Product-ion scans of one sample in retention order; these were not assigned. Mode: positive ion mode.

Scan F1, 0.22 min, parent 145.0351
      M/Z     Abund
===================
  84.9597        19
  97.0080         8
 121.9660        12
 122.0191       100
 126.9554         5

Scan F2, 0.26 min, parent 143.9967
      M/Z     Abund
===================
  78.9972         3
  84.9597       100
  97.0079        11
 102.9701        15
 120.0234        41
 120.9653         3
 120.9808         3
 121.9662         7
 122.0192        56

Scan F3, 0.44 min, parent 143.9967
      M/Z     Abund
===================
  84.9597       100
  97.0075        14
 102.0135         5
 102.9701        14
 120.0235        43
 121.9663         6
 122.0191        50

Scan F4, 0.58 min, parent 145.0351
      M/Z     Abund
===================
  84.9597        19
  97.0073        11
 121.9659        12
 122.0191       100

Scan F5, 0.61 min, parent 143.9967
      M/Z     Abund
===================
  84.9597       100
  97.0076        16
 102.9700        15
 120.0235        54
 120.9807         7
 121.9659         6
 122.0191        56

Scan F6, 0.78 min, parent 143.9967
      M/Z     Abund
===================
  84.9597       100
  97.0076        17
 102.0135         6
 102.9704        14
 120.0234        41
 121.9666         7
 122.0191        51

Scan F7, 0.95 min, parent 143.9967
      M/Z     Abund
===================
  84.9597       100
  97.0077        17
 102.9700        17
 120.0236        45
 121.9661         6
 122.0191        47

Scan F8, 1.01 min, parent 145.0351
      M/Z     Abund
===================
  84.9598        18
  97.0075         8
 121.9660        12
 122.0191       100

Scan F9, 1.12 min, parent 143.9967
      M/Z     Abund
===================
  78.9973         4
  84.9597       100
  97.0075        13
 102.9702        16
 120.0235        43
 121.9661         5
 122.0191        44

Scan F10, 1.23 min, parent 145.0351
      M/Z     Abund
===================
  84.9598        19
  97.0076         8
 121.9658        11
 122.0191       100

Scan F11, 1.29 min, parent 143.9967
      M/Z     Abund
===================
  84.9597       100
  97.0074        12
 102.0134         6
 102.9702        17
 120.0234        43
 120.9811         6
 121.9664         8
 122.0192        48

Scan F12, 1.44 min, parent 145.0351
      M/Z     Abund
===================
  84.9596        20
  97.0080         7
 121.9660        11
 122.0192       100

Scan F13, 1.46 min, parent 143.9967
      M/Z     Abund
===================
  84.9597       100
  97.0075        12
 102.0130         5
 102.9702        15
 120.0235        42
 120.9809         4
 121.9659         9
 122.0192        44

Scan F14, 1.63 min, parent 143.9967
      M/Z     Abund
===================
  84.9597       100
  97.0074        13
 102.0128         5
 102.9702        17
 120.0234        45
 120.9805         3
 121.9659         7
 122.0191        41

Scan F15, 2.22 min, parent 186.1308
      M/Z     Abund
===================
  61.0108        27
  70.0706         4
  72.0359         5
  75.0262        20
  77.0054        11
  79.0212        28
  88.0217        25
  93.0365        28
  95.0157        12
  97.9982         5
 107.0519         6
 120.9650        10
 122.9646        27
 145.1041        13
 163.1148        72
 172.0142         5
 186.1272       100

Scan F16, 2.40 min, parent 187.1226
      M/Z     Abund
===================
  67.0416         1
  88.0217        13
 122.9647        13
 145.9804         2
 163.9880         2
 175.0838         2
 187.1226       100

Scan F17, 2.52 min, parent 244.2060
      M/Z     Abund
===================
  58.9586         6
 153.9738         7
 174.0249         8
 211.1197         8
 244.2070       100

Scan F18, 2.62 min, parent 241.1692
      M/Z     Abund
===================
 224.2538         1
 241.1697       100

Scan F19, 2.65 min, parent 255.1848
      M/Z     Abund
===================
  81.8715         1
 107.8976         1
 141.8997         1
 225.1383         1
 255.1855       100

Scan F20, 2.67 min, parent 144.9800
      M/Z     Abund
===================
  62.9294        20
 103.9555        13
 121.9660       100
 144.9821         5

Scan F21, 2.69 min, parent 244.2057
      M/Z     Abund
===================
 202.1582         4
 244.2076       100

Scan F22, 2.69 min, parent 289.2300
      M/Z     Abund
===================
  56.8698         4
  60.5945         3
  74.6761         4
  75.8396         3
  88.3827         4
  88.4790         4
 289.2265       100

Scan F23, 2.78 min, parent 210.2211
      M/Z     Abund
===================
  88.9686         6
 111.9841         5
 128.9507       100
 146.9615        63
 168.0769        29
 169.9775         5
 210.2215        66

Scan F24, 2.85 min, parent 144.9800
      M/Z     Abund
===================
  62.9294        18
 103.9555        15
 121.9660       100
 144.9821         5

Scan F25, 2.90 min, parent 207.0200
      M/Z     Abund
===================
 115.9639       100
 128.9781         4
 133.9744        21
 156.9900         4
 165.9907         5
 184.0019         5

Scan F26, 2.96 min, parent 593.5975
      M/Z     Abund
===================
  50.0246         5
 124.1127         6
 259.1026         7
 309.3262        30
 310.3083       100
 311.3124        13
 327.3367        13
 452.1095         7

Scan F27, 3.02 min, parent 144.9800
      M/Z     Abund
===================
  62.9294        20
 103.9555        15
 121.9660       100
 144.9817         4

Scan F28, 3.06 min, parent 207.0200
      M/Z     Abund
===================
  65.9814         3
  71.0767         3
  74.0720         3
 115.9639       100
 133.9744        33
 156.9895         4
 165.9910         5
 174.1826         3
 184.0018         9

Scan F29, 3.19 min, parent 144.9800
      M/Z     Abund
===================
  62.9294        21
 103.9554        12
 121.9660       100

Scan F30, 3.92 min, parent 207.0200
      M/Z     Abund
===================
 115.9640       100
 133.9745        27
 165.9900         3
 184.0014        11

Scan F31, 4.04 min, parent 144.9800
      M/Z     Abund
===================
  62.9294        20
 103.9555        14
 121.9660       100

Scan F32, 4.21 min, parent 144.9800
      M/Z     Abund
===================
  62.9293        16
 103.9557        13
 121.9660       100
 144.9823         6

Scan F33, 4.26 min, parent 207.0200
      M/Z     Abund
===================
 115.9640       100
 133.9744        33
 156.9911         4
 165.9908         8
 184.0013        14

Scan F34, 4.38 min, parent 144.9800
      M/Z     Abund
===================
  62.9294        16
 103.9555        14
 121.9660       100
 144.9816         3

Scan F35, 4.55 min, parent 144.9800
      M/Z     Abund
===================
  62.9294        22
 103.9553        15
 120.9649         5
 121.9660       100
 144.9822         6

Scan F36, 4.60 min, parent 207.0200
      M/Z     Abund
===================
 115.9640       100
 116.9720         4
 133.9745        30
 165.9918         4
 184.0016        13

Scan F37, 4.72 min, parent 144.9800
      M/Z     Abund
===================
  62.9293        18
 103.9554        12
 120.9649         7
 121.9660       100
 122.9641         3

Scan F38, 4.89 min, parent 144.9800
      M/Z     Abund
===================
  62.9293        19
 103.9552        12
 120.9649         4
 121.9660       100
 144.9821         3

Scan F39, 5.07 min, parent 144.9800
      M/Z     Abund
===================
  62.9293        15
 103.9553        11
 120.9646         3
 121.9660       100

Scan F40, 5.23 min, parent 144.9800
      M/Z     Abund
===================
  62.9293        13
 103.9555        15
 120.9646         4
 121.9660       100

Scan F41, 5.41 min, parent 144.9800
      M/Z     Abund
===================
  62.9293        21
 103.9554        12
 120.9648         8
 121.9660       100

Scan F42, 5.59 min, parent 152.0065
      M/Z     Abund
===================
  57.9159         5
  88.0042       100
  89.0021        10
  97.0040         6
  97.0099        45
 111.0207        11
 115.9644        16
 133.0177         7
 133.9749        13

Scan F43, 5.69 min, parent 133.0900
      M/Z     Abund
===================
  56.0190         4
  89.0023        27
  89.0597       100
  98.0074        26
 123.9454         6

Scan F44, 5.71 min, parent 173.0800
      M/Z     Abund
===================
  73.8783         2
  87.0193         3
  90.9031         2
  99.0697         2
 108.9127         2
 132.0555         3
 132.0808         3
 149.9401         3
 173.0805       100

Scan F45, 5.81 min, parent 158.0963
      M/Z     Abund
===================
  90.9765        46
 117.9596         7
 135.0556         2
 158.0963       100

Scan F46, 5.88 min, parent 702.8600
      M/Z     Abund
===================
  90.9765        78
 154.0376         4
 158.9640        81
 184.8863         5
 226.9514       100
 310.0933         4
 362.9276         8
 363.3461         5

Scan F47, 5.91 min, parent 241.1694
      M/Z     Abund
===================
  60.0449         2
  69.0701         4
  83.0856         2
  90.9767         2
 142.1157         2
 198.2219         4
 199.1229         2
 208.8838         8
 231.9001         7
 236.8787         4
 241.1699       100

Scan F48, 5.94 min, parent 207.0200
      M/Z     Abund
===================
 113.9635         6
 115.9639       100
 116.9723         4
 133.9745        25
 148.1119         3
 156.9905         3
 165.1134         4
 165.9907         7
 184.0014         9

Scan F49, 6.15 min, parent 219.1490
      M/Z     Abund
===================
  72.9373         8
  90.9476         6
 113.9636        17
 115.9428         5
 131.9740         5
 133.9534         4
 138.9587        42
 156.9694       100
 157.9722         4
 174.9799         5
 179.9852         5

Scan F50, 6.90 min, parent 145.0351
      M/Z     Abund
===================
  84.9597        16
  97.0075         6
 121.9659        12
 122.0191       100

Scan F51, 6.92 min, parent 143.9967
      M/Z     Abund
===================
  84.9597       100
  97.0076        14
 102.9481         7
 102.9701        13
 120.0234        40
 121.9661         9
 122.0191        60

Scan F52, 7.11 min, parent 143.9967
      M/Z     Abund
===================
  78.9972         3
  84.9375         3
  84.9597       100
  97.0075        12
 102.0128         5
 102.9483         3
 102.9700        16
 119.9509         3
 120.0234        42
 120.9808         5
 121.9659         8
 122.0191        54

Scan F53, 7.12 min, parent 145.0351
      M/Z     Abund
===================
  84.9597        15
  97.0076         6
 121.9659        12
 122.0191       100

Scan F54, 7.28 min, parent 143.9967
      M/Z     Abund
===================
  84.9597       100
  97.0076        12
 102.0130         5
 102.9700        19
 120.0235        45
 120.9807         7
 121.9660         9
 122.0191        53

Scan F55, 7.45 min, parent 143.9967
      M/Z     Abund
===================
  78.9972         3
  84.9597       100
  97.0076        16
 102.0130         5
 102.9700        15
 120.0235        46
 120.9807         6
 121.9661         7
 122.0191        54

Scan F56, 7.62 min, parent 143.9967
      M/Z     Abund
===================
  78.9974         5
  84.9597       100
  97.0074        13
 102.0133         5
 102.9700        14
 120.0235        49
 120.9812         5
 121.9663         7
 122.0192        50

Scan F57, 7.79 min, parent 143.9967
      M/Z     Abund
===================
  78.9971         5
  84.9597       100
  97.0075        16
 102.9703        18
 120.0235        46
 120.9806         6
 121.9661         8
 122.0191        52

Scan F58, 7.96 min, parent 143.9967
      M/Z     Abund
===================
  84.9597       100
  97.0075        16
 102.9701        18
 120.0234        43
 121.9659         7
 122.0190        54

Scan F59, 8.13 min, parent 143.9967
      M/Z     Abund
===================
  78.9971         5
  84.9597       100
  97.0075        14
 102.0130         5
 102.9700        14
 120.0234        50
 120.9808         5
 121.9662         6
 122.0192        49

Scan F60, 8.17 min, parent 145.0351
      M/Z     Abund
===================
  84.9597        18
  97.0075         6
 121.9660        12
 122.0191       100

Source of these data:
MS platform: Q Exactive
Run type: blank
Method: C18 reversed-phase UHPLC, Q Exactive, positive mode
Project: SEED - Rat Cecum
